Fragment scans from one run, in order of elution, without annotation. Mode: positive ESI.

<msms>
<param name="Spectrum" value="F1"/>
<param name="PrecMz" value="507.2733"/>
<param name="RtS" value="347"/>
<MZ>113.8638 138.1317 195.0023 195.0436 235.0875 283.9022 292.8929 313.2733 388.6570 408.4231 420.0611 469.2175 486.9902 487.2340 488.7267 489.2573 504.2298 507.2675</MZ>
<relInt>4 4 78 4 4 4 4 19 4 5 4 5 4 5 4 4 4 100</relInt>
</msms>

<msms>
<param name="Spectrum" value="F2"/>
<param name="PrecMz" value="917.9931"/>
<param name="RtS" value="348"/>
<MZ>459.5543 497.4066 517.1946 552.2501 683.3158 738.8677 768.0348 773.3755 774.3801 779.2389 823.9213 824.4413 833.1910 836.2157 839.4304 858.2297 907.3496 915.3469</MZ>
<relInt>71 65 89 81 71 76 71 100 63 71 63 70 73 71 75 75 70 71</relInt>
</msms>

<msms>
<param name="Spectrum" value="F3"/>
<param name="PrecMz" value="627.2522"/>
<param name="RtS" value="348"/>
<MZ>460.2541 475.2076 518.1832 520.2083 521.2146 522.2258 538.2611 539.2549 549.2147 565.2026 566.2108 567.2221 568.2311 577.2008 581.2391 609.2412 625.2289 627.2452</MZ>
<relInt>11 8 8 9 14 8 24 18 18 13 11 13 11 12 13 15 23 100</relInt>
</msms>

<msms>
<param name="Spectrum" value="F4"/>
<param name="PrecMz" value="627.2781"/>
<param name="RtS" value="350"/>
<MZ>424.9047 477.2225 496.1985 503.2095 518.1998 521.2114 532.2386 536.2412 538.2511 539.2615 575.2270 577.2113 591.2593 607.2647 608.2665 610.2718 625.2318 627.2723</MZ>
<relInt>4 4 5 6 4 5 5 11 9 13 5 8 5 4 5 5 11 100</relInt>
</msms>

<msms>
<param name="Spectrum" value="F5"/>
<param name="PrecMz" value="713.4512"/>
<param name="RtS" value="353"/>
<MZ>141.0973 226.9551 250.1371 303.1490 404.1708 456.7982 483.2030 485.2703 489.1980 607.2313 633.1432 639.2628 647.1626 648.6622 684.2202 688.3864 693.1780 713.4446</MZ>
<relInt>5 5 5 5 5 5 5 5 6 5 5 5 6 5 5 6 5 100</relInt>
</msms>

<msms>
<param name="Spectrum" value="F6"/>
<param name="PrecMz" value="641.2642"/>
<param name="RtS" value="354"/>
<MZ>158.9666 309.9091 339.0792 508.2122 523.2447 529.2427 554.2523 563.2144 564.1927 571.2277 580.2249 581.2421 582.2230 597.2694 623.2562 639.2468 639.3381 641.2573</MZ>
<relInt>6 6 7 10 7 7 6 8 10 6 7 7 10 10 6 45 7 100</relInt>
</msms>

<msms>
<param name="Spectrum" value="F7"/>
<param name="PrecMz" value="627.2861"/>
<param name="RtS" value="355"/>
<MZ>230.9798 476.1847 532.2338 535.1986 536.2003 539.2550 540.1979 546.1885 547.2220 548.2118 555.1868 567.2308 575.2309 607.2471 608.2558 609.2333 625.2610 625.3905</MZ>
<relInt>11 12 10 13 13 18 10 12 14 10 10 10 17 35 10 18 13 100</relInt>
</msms>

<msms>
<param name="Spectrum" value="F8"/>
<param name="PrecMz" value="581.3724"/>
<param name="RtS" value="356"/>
<MZ>136.9273 164.1526 172.9451 214.9428 239.1115 244.9419 259.1215 266.1011 352.8874 364.0110 463.1668 468.1920 513.3010 538.2190 539.2104 541.2530 565.2060 579.3330</MZ>
<relInt>60 55 73 64 59 56 56 82 64 73 56 60 93 58 56 58 100 95</relInt>
</msms>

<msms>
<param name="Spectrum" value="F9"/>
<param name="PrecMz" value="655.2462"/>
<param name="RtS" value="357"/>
<MZ>505.2130 509.2087 523.1938 525.2047 533.2126 534.2192 539.2285 540.2309 541.2443 551.2249 553.2072 568.2266 569.2318 570.2363 595.2186 596.2236 653.2817 655.2388</MZ>
<relInt>4 3 5 3 8 3 9 4 3 4 7 16 6 2 3 4 3 100</relInt>
</msms>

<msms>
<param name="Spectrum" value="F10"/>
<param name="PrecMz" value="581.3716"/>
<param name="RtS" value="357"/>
<MZ>192.9615 196.9857 216.0968 244.9542 251.0789 290.8661 300.9737 313.2816 382.2055 433.3153 487.7325 503.1491 511.2374 523.6813 524.2418 536.1849 563.2866 581.3649</MZ>
<relInt>6 5 5 11 6 5 8 5 6 5 5 5 6 6 10 6 5 100</relInt>
</msms>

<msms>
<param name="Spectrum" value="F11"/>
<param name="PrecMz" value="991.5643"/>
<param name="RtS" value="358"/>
<MZ>176.9894 195.0034 196.9997 313.2772 353.2642 368.9793 430.1805 432.1974 507.2671 508.2695 508.3772 509.2676 623.2502 701.0440 750.4521 782.2422 927.6234 965.0007</MZ>
<relInt>10 12 7 7 7 7 6 6 100 26 6 9 8 6 6 9 7 6</relInt>
</msms>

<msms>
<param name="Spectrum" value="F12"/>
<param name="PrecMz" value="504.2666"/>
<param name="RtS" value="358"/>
<MZ>136.9971 148.9656 176.9916 195.0009 195.9991 228.9784 269.0382 270.0538 313.2718 314.2756 353.2713 376.1440 382.9763 415.2214 433.2302 459.1829 489.2637 495.2453</MZ>
<relInt>6 6 33 68 7 9 13 8 100 22 9 6 6 8 16 6 10 8</relInt>
</msms>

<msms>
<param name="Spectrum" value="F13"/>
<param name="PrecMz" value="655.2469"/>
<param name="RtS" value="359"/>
<MZ>437.2364 509.2170 523.1964 524.2169 524.2351 525.2130 533.2134 534.2164 539.2258 540.2329 551.2278 553.2065 554.2108 568.2275 569.2292 595.2148 611.2561 655.2396</MZ>
<relInt>1 2 4 2 2 3 2 2 5 3 3 5 3 10 3 2 1 100</relInt>
</msms>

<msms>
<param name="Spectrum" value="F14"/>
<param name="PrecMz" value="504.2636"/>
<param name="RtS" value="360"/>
<MZ>115.0413 154.9768 176.9926 195.0022 195.0520 248.9203 269.0386 313.2709 314.2744 353.2632 412.2655 415.2202 433.2330 434.2442 489.2537 491.2425 502.2567 504.2577</MZ>
<relInt>10 10 27 63 11 10 15 100 27 11 11 25 18 12 13 10 11 10</relInt>
</msms>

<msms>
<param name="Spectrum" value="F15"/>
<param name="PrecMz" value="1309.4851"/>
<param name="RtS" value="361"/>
<MZ>198.9631 459.4096 501.3210 507.2162 568.2291 569.2440 595.1823 611.2303 655.2378 656.2444 657.2457 658.2477 841.0754 953.5792 969.1924 975.5353 1264.4753 1309.4681</MZ>
<relInt>3 3 3 3 7 4 3 5 100 53 13 6 3 3 3 3 3 7</relInt>
</msms>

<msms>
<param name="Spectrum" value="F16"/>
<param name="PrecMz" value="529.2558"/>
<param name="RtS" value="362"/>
<MZ>158.9641 160.9628 196.9822 198.9736 216.9851 253.0003 271.0115 313.2699 372.7859 437.2008 438.2049 438.9187 465.4013 506.2841 511.2341 512.2327 527.3203 529.2505</MZ>
<relInt>4 5 5 22 4 7 9 5 4 30 11 4 4 4 4 4 50 100</relInt>
</msms>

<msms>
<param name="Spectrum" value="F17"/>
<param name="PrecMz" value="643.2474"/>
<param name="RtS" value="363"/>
<MZ>226.1414 249.1087 296.9879 439.2148 498.2184 509.1764 510.1779 511.2222 539.2316 542.2168 554.2514 556.2327 557.2322 565.2231 583.2092 640.2911 641.2607 643.2391</MZ>
<relInt>10 11 10 11 12 15 10 12 14 15 10 15 16 10 11 10 32 100</relInt>
</msms>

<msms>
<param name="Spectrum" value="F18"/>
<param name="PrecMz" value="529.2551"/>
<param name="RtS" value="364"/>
<MZ>124.9375 198.9721 200.9812 214.9809 216.9881 253.0093 284.0903 313.2767 420.7512 436.2834 437.2010 438.2007 459.4609 487.2274 502.5429 527.2119 527.3205 529.2516</MZ>
<relInt>4 17 4 4 7 5 4 5 4 5 30 8 6 4 4 4 100 84</relInt>
</msms>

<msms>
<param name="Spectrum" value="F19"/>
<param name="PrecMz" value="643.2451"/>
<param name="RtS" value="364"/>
<MZ>469.1830 470.1923 483.2123 484.2070 485.2144 494.2222 510.1873 521.2097 523.2405 530.7383 539.2242 542.2170 557.2371 565.2035 625.2245 640.2579 641.2596 643.2402</MZ>
<relInt>32 18 24 14 18 16 14 19 16 14 20 16 15 14 15 21 19 100</relInt>
</msms>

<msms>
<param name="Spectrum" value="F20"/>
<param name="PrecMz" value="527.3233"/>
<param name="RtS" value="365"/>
<MZ>198.9708 223.1301 313.2743 333.8079 364.9728 413.2608 437.2061 447.6521 456.2712 461.2120 503.2126 512.2449 523.2225 523.9041 524.3101 524.8217 525.2330 527.3188</MZ>
<relInt>6 3 3 3 3 3 10 4 3 3 3 3 3 3 3 3 3 100</relInt>
</msms>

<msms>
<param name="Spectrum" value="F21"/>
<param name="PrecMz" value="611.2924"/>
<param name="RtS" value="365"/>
<MZ>214.1880 314.1389 345.2130 373.1861 389.1639 421.2413 436.2618 480.2407 485.1699 488.2480 523.2348 523.2897 525.2550 527.3234 538.2591 545.8662 567.2971 611.2858</MZ>
<relInt>8 11 9 10 9 10 9 14 9 9 9 12 9 12 25 9 13 100</relInt>
</msms>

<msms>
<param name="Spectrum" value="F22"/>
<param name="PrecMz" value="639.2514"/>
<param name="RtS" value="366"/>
<MZ>296.1245 358.1644 469.1889 494.2076 495.2325 510.1995 511.2326 519.1989 521.2133 522.2349 539.2219 549.2059 556.2280 579.2244 580.2156 583.2215 637.3776 639.2438</MZ>
<relInt>32 34 38 30 32 31 69 31 44 40 39 32 63 39 41 35 33 100</relInt>
</msms>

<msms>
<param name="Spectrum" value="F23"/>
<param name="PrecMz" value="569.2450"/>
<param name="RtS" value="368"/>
<MZ>135.0498 218.0826 311.2494 357.1443 499.6516 500.9961 507.9071 523.2353 524.2398 525.2123 526.2126 547.1318 551.2390 554.2181 555.2094 558.6538 567.2258 569.2396</MZ>
<relInt>4 4 6 4 4 4 5 7 5 9 6 4 4 18 5 6 5 100</relInt>
</msms>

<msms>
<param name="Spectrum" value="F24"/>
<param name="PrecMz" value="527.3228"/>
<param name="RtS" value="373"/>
<MZ>134.0482 186.0550 190.9519 226.9494 291.0231 365.1481 384.1781 437.1991 454.1102 462.0292 471.2169 471.8177 498.3183 519.8594 524.8145 525.2497 525.3290 527.3171</MZ>
<relInt>2 2 2 2 2 3 2 2 2 2 2 2 2 2 3 3 3 100</relInt>
</msms>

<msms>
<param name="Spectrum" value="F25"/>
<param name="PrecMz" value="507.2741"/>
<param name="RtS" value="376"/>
<MZ>95.0813 109.0986 123.1154 135.1150 149.1321 233.2259 234.2241 251.2369 252.2393 269.2507 325.2696 326.2735 339.2871 343.2843 344.2868 359.2521 442.2817 507.2697</MZ>
<relInt>10 13 14 13 12 28 15 100 20 18 67 22 11 88 16 11 10 46</relInt>
</msms>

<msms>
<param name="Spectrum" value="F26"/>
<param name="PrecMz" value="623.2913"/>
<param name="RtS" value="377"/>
<MZ>502.2415 505.2612 506.2678 532.2566 544.2390 546.2583 547.2684 548.2812 549.2228 564.2672 576.2412 579.2962 580.2976 593.2361 605.2669 620.3193 621.3122 623.2840</MZ>
<relInt>9 10 14 10 10 11 13 10 10 10 13 29 18 11 10 10 10 100</relInt>
</msms>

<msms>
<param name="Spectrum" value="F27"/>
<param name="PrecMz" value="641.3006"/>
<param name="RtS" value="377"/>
<MZ>475.2163 481.2227 508.2517 533.2482 536.2390 537.2498 538.2534 539.2673 540.2657 551.2587 554.2615 561.3931 579.2906 605.2740 623.2879 624.2835 639.2711 641.2945</MZ>
<relInt>10 9 8 24 17 9 20 12 13 8 8 11 11 10 9 13 11 100</relInt>
</msms>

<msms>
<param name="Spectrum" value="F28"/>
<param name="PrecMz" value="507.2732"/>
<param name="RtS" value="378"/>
<MZ>107.0865 149.1302 151.1454 233.2276 234.2277 251.2349 252.2391 269.2485 314.2689 324.3622 325.2727 326.2776 327.2759 339.2907 343.2811 344.2896 487.3263 507.2669</MZ>
<relInt>11 13 11 34 11 100 32 22 16 14 85 18 14 13 98 17 18 44</relInt>
</msms>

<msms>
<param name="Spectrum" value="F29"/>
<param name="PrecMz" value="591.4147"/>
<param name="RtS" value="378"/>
<MZ>158.9933 185.9650 200.0030 217.0455 228.9093 246.1082 261.1310 325.1990 367.2801 457.2020 512.1900 527.3168 543.2780 544.2841 547.8015 550.5347 552.2405 589.2948</MZ>
<relInt>36 55 42 35 39 43 38 77 44 70 40 100 82 67 36 43 39 82</relInt>
</msms>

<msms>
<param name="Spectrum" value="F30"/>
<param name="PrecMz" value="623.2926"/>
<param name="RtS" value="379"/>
<MZ>180.0817 474.2356 477.2247 489.2108 491.2410 532.2401 538.2449 546.1909 546.2632 547.2614 551.2486 573.2676 578.2937 579.2936 580.2995 591.2701 593.2709 623.2853</MZ>
<relInt>6 10 11 6 7 8 7 6 14 12 6 7 6 16 12 8 6 100</relInt>
</msms>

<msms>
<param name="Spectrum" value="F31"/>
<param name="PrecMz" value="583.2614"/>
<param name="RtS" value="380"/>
<MZ>451.2111 452.2133 465.2259 466.2356 467.2426 477.2609 480.2439 495.2733 496.2818 503.2429 504.2477 510.2365 521.2545 539.2632 540.2665 541.2618 581.3636 583.2570</MZ>
<relInt>11 4 7 6 4 13 6 11 5 13 9 5 9 55 20 4 9 100</relInt>
</msms>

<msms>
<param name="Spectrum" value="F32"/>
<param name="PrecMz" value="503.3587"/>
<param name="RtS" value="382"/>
<MZ>109.1022 251.2276 252.2357 261.8556 274.2605 314.8660 324.1943 325.2732 328.0727 370.1317 372.1061 405.2442 454.1989 457.8499 469.3691 471.2165 492.1964 503.3557</MZ>
<relInt>9 10 7 8 9 8 11 9 9 9 9 8 10 9 10 9 7 100</relInt>
</msms>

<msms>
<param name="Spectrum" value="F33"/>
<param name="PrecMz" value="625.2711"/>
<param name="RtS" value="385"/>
<MZ>226.1203 327.2085 342.1905 412.1321 447.3104 471.1812 531.2202 534.1930 535.0479 537.2621 538.7461 547.2388 575.2224 607.2520 608.2587 622.3568 623.2550 623.2707</MZ>
<relInt>25 25 25 28 26 27 36 35 28 39 27 31 34 38 26 26 100 86</relInt>
</msms>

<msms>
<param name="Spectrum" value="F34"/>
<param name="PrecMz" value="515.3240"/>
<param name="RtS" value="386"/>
<MZ>314.2832 331.2343 339.2787 340.2921 341.2975 384.8720 389.0535 408.2382 448.0601 470.2529 475.2859 498.3283 500.9153 501.2494 511.8074 512.2919 513.2992 515.3169</MZ>
<relInt>4 5 5 7 4 4 5 4 4 5 4 6 5 4 4 6 21 100</relInt>
</msms>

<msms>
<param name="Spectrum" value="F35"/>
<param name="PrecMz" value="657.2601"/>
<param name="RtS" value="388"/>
<MZ>469.1894 483.1988 484.2151 510.1858 511.2279 513.3353 521.2141 523.2151 524.2361 539.2349 556.2305 557.2349 565.2015 568.2222 583.2213 655.2372 655.2678 657.2563</MZ>
<relInt>18 16 12 16 14 12 21 24 17 12 35 18 16 19 12 33 36 100</relInt>
</msms>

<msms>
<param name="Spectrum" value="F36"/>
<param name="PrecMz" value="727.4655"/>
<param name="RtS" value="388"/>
<MZ>279.2135 303.9328 306.9765 318.1483 329.1657 389.6546 403.9468 470.8576 480.3722 507.3149 561.4230 563.2779 643.6283 643.7344 683.2315 701.2663 706.6686 727.4580</MZ>
<relInt>7 9 7 8 7 7 7 7 7 8 8 7 9 7 7 9 7 100</relInt>
</msms>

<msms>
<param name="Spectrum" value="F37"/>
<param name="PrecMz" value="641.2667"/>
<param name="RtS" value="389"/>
<MZ>491.2032 495.1954 502.2288 519.2355 538.2541 547.2312 554.2498 555.2521 564.2284 566.2584 575.2275 579.2578 581.2352 582.2408 621.2817 639.2791 639.4075 641.2609</MZ>
<relInt>5 3 4 4 6 7 7 8 4 5 7 4 5 3 5 38 23 100</relInt>
</msms>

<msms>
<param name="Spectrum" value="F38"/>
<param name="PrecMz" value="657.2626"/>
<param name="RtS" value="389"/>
<MZ>469.1768 483.1986 484.2132 506.2132 510.1896 511.2349 512.2379 523.2287 539.2241 540.2355 556.2271 557.2399 566.2178 568.2371 583.2170 584.2202 655.2719 657.2555</MZ>
<relInt>13 18 15 14 20 21 12 19 28 14 41 29 12 19 19 12 30 100</relInt>
</msms>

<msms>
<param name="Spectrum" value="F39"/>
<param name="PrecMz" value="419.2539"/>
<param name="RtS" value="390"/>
<MZ>143.0904 182.0453 217.1959 221.0525 238.8781 293.1353 300.2455 309.2162 322.8413 322.8949 332.8887 355.3338 359.2539 370.8828 397.1754 416.2375 416.7390 419.2491</MZ>
<relInt>8 7 8 7 8 8 9 8 11 7 10 7 8 8 8 13 8 100</relInt>
</msms>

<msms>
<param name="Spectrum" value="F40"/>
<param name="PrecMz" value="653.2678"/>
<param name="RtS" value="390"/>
<MZ>469.1907 481.2288 484.2071 520.2025 521.2220 523.2301 524.2356 536.2239 537.2176 540.2346 555.2357 556.2274 568.2289 568.2699 569.2693 583.2211 597.2581 653.2609</MZ>
<relInt>30 24 41 26 38 28 21 27 26 34 27 46 28 43 22 37 27 100</relInt>
</msms>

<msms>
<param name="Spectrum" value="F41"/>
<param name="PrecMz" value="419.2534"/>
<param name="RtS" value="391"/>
<MZ>97.0792 155.0985 182.0474 288.9351 294.1125 340.6869 361.1578 367.0215 376.8440 385.1342 389.6613 391.1102 408.2589 416.2848 416.7415 417.2275 417.7155 419.2502</MZ>
<relInt>4 4 7 4 3 5 3 4 3 3 3 3 4 4 10 4 3 100</relInt>
</msms>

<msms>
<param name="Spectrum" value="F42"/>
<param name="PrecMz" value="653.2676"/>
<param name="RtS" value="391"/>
<MZ>339.0870 487.2415 511.2347 512.2209 523.2307 539.2248 541.2427 553.2115 566.2347 568.2667 569.2723 583.2258 595.2508 596.2350 597.2386 639.2401 641.5251 653.2670</MZ>
<relInt>22 24 72 38 65 56 26 24 27 30 39 29 30 29 30 23 26 100</relInt>
</msms>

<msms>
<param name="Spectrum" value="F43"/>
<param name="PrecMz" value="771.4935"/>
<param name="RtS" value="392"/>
<MZ>134.0179 215.1181 216.0913 391.1885 493.2213 542.3192 575.2688 596.2270 618.2775 629.3331 670.5040 676.1696 680.8564 691.6492 714.3757 724.1995 756.3701 771.4863</MZ>
<relInt>1 1 2 2 1 1 1 1 1 1 1 1 1 1 1 1 1 100</relInt>
</msms>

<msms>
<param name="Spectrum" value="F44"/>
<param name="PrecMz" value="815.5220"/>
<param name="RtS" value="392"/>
<MZ>154.0887 313.2787 343.2385 360.8929 361.2143 490.1937 513.3007 534.2059 543.8173 543.9333 590.4673 623.3209 689.7243 752.0519 773.8052 812.3487 813.4094 815.5107</MZ>
<relInt>3 4 3 3 3 3 4 3 3 3 3 3 3 3 3 3 3 100</relInt>
</msms>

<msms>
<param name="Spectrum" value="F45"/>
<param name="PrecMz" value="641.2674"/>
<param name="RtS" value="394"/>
<MZ>494.1905 496.2097 503.2009 521.2147 523.2327 533.2251 539.2332 549.2095 550.2132 567.2211 568.2258 569.2380 577.2053 578.2115 623.2481 639.2796 639.4047 641.2609</MZ>
<relInt>2 2 2 2 2 3 2 10 3 1 3 3 2 2 5 3 17 100</relInt>
</msms>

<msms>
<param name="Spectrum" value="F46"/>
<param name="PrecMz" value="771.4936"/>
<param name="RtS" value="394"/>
<MZ>230.1186 303.0243 324.6530 495.2697 509.2712 525.1816 540.8366 554.4368 557.2335 559.0203 593.1396 610.9694 671.7720 689.9225 704.9553 733.6727 769.4038 771.4846</MZ>
<relInt>2 2 2 1 2 1 2 1 1 2 2 1 2 3 1 2 1 100</relInt>
</msms>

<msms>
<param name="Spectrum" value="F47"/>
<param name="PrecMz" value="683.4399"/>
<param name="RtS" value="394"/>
<MZ>120.0823 300.1269 341.3002 343.1265 361.1044 503.7347 519.1981 541.3181 545.7402 565.2209 583.2010 595.9594 597.3261 598.2429 599.2401 612.2738 680.2277 683.4331</MZ>
<relInt>3 2 2 3 2 3 2 2 2 3 2 2 6 2 4 2 2 100</relInt>
</msms>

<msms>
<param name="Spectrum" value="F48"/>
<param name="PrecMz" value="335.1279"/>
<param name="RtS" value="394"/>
<MZ>145.0588 158.9265 180.1754 194.9075 220.9816 227.0659 241.7627 257.0912 258.2733 261.1054 295.1592 311.1824 313.1763 315.0989 335.1250</MZ>
<relInt>6 8 8 9 7 9 6 10 8 10 6 7 8 7 100</relInt>
</msms>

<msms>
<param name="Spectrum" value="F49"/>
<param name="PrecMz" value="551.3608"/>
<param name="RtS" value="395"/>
<MZ>158.9641 163.9869 207.1364 216.0853 243.1511 251.1927 313.2714 340.2347 403.2790 404.1788 425.2169 465.2254 474.2800 475.2167 524.7620 527.4966 549.3358 551.3544</MZ>
<relInt>7 9 7 6 7 7 6 8 6 8 6 8 8 6 9 7 11 100</relInt>
</msms>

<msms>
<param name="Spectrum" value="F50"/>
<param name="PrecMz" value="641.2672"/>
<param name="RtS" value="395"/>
<MZ>494.1890 503.2039 504.1868 521.2153 523.2256 533.2198 549.2102 550.2116 551.2139 567.2258 568.2325 569.2326 577.2038 623.2490 624.2498 639.2825 639.4066 641.2601</MZ>
<relInt>2 2 2 3 2 2 8 3 2 3 2 4 3 6 3 7 39 100</relInt>
</msms>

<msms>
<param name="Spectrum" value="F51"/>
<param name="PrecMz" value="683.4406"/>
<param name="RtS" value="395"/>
<MZ>215.0800 230.1155 243.1169 358.1941 401.7096 403.2549 405.1495 411.0984 436.2291 522.2117 540.1932 582.2387 589.7872 597.3177 598.3058 619.4603 681.5051 683.4344</MZ>
<relInt>1 2 2 2 2 2 2 2 2 2 2 2 2 2 2 2 2 100</relInt>
</msms>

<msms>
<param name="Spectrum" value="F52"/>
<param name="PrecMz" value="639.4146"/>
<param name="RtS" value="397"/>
<MZ>226.9442 493.2085 503.2037 521.2153 522.2124 523.2421 533.2174 540.2008 547.2350 549.2095 553.3010 567.2195 568.2314 569.2379 577.2073 623.2479 637.2449 639.4070</MZ>
<relInt>2 2 2 3 2 2 3 2 3 7 2 3 3 2 3 4 2 100</relInt>
</msms>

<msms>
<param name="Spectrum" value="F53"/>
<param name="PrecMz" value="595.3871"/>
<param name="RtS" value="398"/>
<MZ>113.0561 148.0852 171.0605 186.0872 243.1191 287.1553 311.1051 325.2449 351.1772 383.1832 509.2687 509.7069 523.1992 525.2727 527.3109 557.8068 583.8018 593.3994</MZ>
<relInt>47 47 56 40 43 44 43 44 39 37 100 50 39 40 37 40 37 37</relInt>
</msms>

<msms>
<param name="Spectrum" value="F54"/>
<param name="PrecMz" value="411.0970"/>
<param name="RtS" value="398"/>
<MZ>155.0115 177.0843 221.1380 246.0865 251.2148 277.1320 301.1386 304.2416 313.2820 336.1024 342.8536 346.0748 350.8863 375.7371 388.1864 392.2794 408.1820 411.0944</MZ>
<relInt>5 5 5 6 5 7 7 6 8 6 5 7 6 6 8 9 7 100</relInt>
</msms>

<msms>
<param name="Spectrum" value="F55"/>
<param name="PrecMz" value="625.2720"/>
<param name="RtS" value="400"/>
<MZ>495.2352 501.2334 502.1967 504.2048 519.2324 529.2249 533.2131 547.2310 548.2356 549.2378 561.2497 566.2512 567.2498 575.2266 589.2501 607.2548 608.2542 625.2640</MZ>
<relInt>5 6 9 7 6 8 6 13 6 7 7 10 7 9 6 24 6 100</relInt>
</msms>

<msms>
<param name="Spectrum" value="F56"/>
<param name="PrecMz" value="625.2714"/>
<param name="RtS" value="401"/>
<MZ>451.2119 489.2195 501.2213 502.2334 504.2110 523.2244 530.2193 547.2349 548.2371 549.2449 551.2281 552.2225 566.2576 568.2287 575.2279 607.2566 609.2687 625.2640</MZ>
<relInt>6 9 7 20 7 7 10 31 10 10 9 7 10 24 11 16 7 100</relInt>
</msms>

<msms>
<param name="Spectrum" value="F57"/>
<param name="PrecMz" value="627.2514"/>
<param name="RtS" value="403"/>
<MZ>151.0597 467.2088 469.2563 475.2019 481.1850 482.1920 495.1994 502.2001 523.2320 539.2276 566.2464 567.2166 568.2303 569.2304 570.2280 583.2413 625.2592 627.2440</MZ>
<relInt>5 6 4 5 5 4 14 5 7 4 5 6 28 14 7 5 26 100</relInt>
</msms>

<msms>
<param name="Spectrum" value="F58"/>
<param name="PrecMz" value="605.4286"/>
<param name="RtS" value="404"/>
<MZ>195.1437 224.1285 265.9420 283.2185 301.9164 310.2455 339.2220 349.2253 405.2997 523.2536 527.1810 537.2549 555.2241 566.2432 567.1860 603.2950 603.3820 605.4218</MZ>
<relInt>8 9 6 7 6 8 6 6 7 6 8 11 7 6 6 7 7 100</relInt>
</msms>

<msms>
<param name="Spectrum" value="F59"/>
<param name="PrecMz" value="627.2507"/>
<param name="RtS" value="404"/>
<MZ>457.2108 462.2721 467.1677 468.2150 476.2064 481.1952 482.1753 496.2115 524.2316 539.1914 551.2260 554.2119 568.2305 569.2330 570.2399 608.2460 625.2650 627.2449</MZ>
<relInt>3 3 3 3 3 3 3 7 3 3 4 4 20 10 3 3 17 100</relInt>
</msms>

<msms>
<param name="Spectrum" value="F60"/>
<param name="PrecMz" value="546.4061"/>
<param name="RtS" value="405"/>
<MZ>127.1473 133.0832 140.9531 195.0024 247.2126 291.2229 309.1772 359.9554 403.2302 414.6858 421.2165 433.1169 465.2419 475.2556 512.5598 529.3712 530.3649 544.3646</MZ>
<relInt>49 63 37 35 41 100 41 40 50 41 41 37 60 38 56 36 49 41</relInt>
</msms>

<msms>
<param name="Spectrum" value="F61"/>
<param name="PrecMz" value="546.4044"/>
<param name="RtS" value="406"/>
<MZ>163.0885 170.0858 191.1139 258.1295 285.2960 287.1517 287.2391 291.0363 365.2390 399.1450 403.2385 404.2391 478.2286 493.8049 529.3712 530.3755 532.3950 546.4045</MZ>
<relInt>46 32 43 37 32 41 42 35 32 35 39 33 36 33 100 55 32 36</relInt>
</msms>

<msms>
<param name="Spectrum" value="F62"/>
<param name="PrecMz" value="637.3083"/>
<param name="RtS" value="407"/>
<MZ>362.9183 372.1752 505.2598 519.2718 544.2464 546.2640 547.2665 548.2618 563.2601 564.2640 565.2809 566.2812 573.2446 591.2603 593.3077 619.2861 620.2910 637.3019</MZ>
<relInt>2 1 2 2 2 4 4 4 2 2 3 2 2 2 9 2 2 100</relInt>
</msms>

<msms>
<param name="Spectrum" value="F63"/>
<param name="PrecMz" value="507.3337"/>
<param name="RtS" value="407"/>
<MZ>103.0736 133.9717 155.0636 170.0909 171.0583 194.9982 243.1157 249.9608 289.1581 343.2813 392.8609 396.8854 399.2327 421.2175 448.1782 451.2594 480.2063 507.3280</MZ>
<relInt>2 2 3 2 3 3 1 2 2 1 2 2 2 3 2 2 2 100</relInt>
</msms>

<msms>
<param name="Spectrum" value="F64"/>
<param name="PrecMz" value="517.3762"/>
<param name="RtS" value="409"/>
<MZ>210.0946 223.1286 298.9705 312.2296 322.1368 322.3154 331.9919 347.2534 350.1859 370.1928 417.2799 460.2675 477.1495 489.8366 500.3411 507.2611 515.3161 517.3709</MZ>
<relInt>13 10 9 9 9 10 10 10 8 8 14 11 12 10 11 11 23 100</relInt>
</msms>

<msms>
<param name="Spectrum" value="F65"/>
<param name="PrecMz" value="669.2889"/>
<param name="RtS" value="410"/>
<MZ>478.2476 511.2363 523.2335 524.2313 537.2610 539.2267 540.2377 553.1903 555.2466 563.2164 567.2170 568.2635 569.2753 570.2687 582.2443 583.2480 595.2491 669.2889</MZ>
<relInt>10 10 21 18 9 17 10 9 13 12 16 22 10 11 19 14 22 100</relInt>
</msms>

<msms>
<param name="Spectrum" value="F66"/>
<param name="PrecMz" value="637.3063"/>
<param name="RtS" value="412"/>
<MZ>489.2164 523.2302 525.2048 536.2388 536.7241 544.2510 546.2540 549.2487 554.2544 559.2266 563.2603 567.2487 591.2571 593.3055 597.2662 609.2696 623.2632 623.4587</MZ>
<relInt>59 50 94 52 59 66 57 45 100 78 54 55 98 85 51 68 55 49</relInt>
</msms>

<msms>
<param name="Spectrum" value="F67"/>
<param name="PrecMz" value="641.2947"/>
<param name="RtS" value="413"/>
<MZ>288.9142 475.2134 525.2094 535.2333 537.2511 540.2405 550.2169 554.2502 555.2582 563.2263 563.2625 597.2660 621.2712 622.2698 623.2444 624.2521 639.2801 639.4061</MZ>
<relInt>6 7 7 6 15 6 9 6 9 8 10 7 10 7 16 9 30 100</relInt>
</msms>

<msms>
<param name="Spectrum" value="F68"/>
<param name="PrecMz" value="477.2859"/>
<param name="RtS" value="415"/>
<MZ>110.9855 199.9583 260.8484 268.0628 287.1548 291.1450 324.1047 363.1612 369.1750 389.7254 393.1869 421.2863 445.2213 466.7509 474.4233 475.2213 475.3191 477.2828</MZ>
<relInt>8 8 8 9 11 8 9 8 9 8 7 7 8 10 8 8 7 100</relInt>
</msms>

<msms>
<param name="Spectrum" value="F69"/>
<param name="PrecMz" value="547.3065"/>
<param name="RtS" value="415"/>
<MZ>121.0637 196.0068 206.1409 231.0919 243.1171 249.9390 291.2842 293.1760 306.1229 321.2159 345.1981 390.8107 391.0866 419.1931 465.2528 507.1895 544.2919 547.3000</MZ>
<relInt>42 39 55 41 44 40 40 40 56 52 41 42 42 44 44 40 43 100</relInt>
</msms>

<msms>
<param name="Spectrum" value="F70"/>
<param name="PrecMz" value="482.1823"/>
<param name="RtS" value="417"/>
<MZ>313.2761 408.2264 410.2197 410.2451 430.8747 444.0809 444.2032 445.2068 446.2018 447.2082 448.2000 449.1974 450.6675 478.2698 479.2969 480.1805 480.2482 482.1781</MZ>
<relInt>29 28 10 9 6 6 100 37 84 14 14 7 8 7 6 22 6 25</relInt>
</msms>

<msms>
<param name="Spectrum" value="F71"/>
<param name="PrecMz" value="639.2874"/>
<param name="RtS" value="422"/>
<MZ>503.2076 529.2197 531.2346 537.2448 547.2333 548.2338 549.2273 550.2541 565.2394 566.2581 567.2565 575.2300 576.2319 621.2726 622.2703 623.2759 637.2910 639.2822</MZ>
<relInt>3 4 2 3 7 6 4 3 4 3 7 9 3 6 3 3 2 100</relInt>
</msms>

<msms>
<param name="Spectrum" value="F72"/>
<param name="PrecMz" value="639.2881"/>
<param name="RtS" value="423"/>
<MZ>393.2026 507.1949 529.2175 537.2432 547.2244 563.2463 566.2569 567.2701 569.2921 575.2269 577.2206 593.2416 593.3051 621.2721 622.2758 623.2738 637.2308 637.2863</MZ>
<relInt>37 57 46 39 46 47 58 35 34 38 39 34 38 42 37 49 100 51</relInt>
</msms>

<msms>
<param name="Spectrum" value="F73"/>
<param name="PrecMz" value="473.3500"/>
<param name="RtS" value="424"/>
<MZ>129.1007 174.0253 201.0546 231.1676 235.1183 322.1011 326.1754 329.2055 334.2770 345.2461 388.1514 394.8580 426.2233 428.1608 452.3638 457.3090 459.2690 471.6873</MZ>
<relInt>61 73 63 71 75 78 100 75 70 61 61 78 68 71 71 85 63 75</relInt>
</msms>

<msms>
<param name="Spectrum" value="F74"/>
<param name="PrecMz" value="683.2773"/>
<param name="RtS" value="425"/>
<MZ>158.9590 320.1997 412.1119 455.1914 489.2085 535.2011 539.2327 551.1375 553.2444 554.2488 567.2285 582.2450 583.2477 595.2741 596.2285 621.5425 681.2935 683.2697</MZ>
<relInt>5 4 4 4 4 4 7 4 7 8 9 10 6 3 4 3 4 100</relInt>
</msms>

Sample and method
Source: Cyanobacteria
Instrument: maXis
Preparation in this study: Cyanobacterial extracts fractionated in 96-well plates, analyzed by LC-ESI-qToF MS/MS on a maXis instrument.
Study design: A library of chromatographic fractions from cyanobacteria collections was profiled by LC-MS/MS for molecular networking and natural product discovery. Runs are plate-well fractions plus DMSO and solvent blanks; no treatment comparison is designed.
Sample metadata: method: LC-ESI-qToF MS/MS, maXis
Project: Cyanobacteria
Accession: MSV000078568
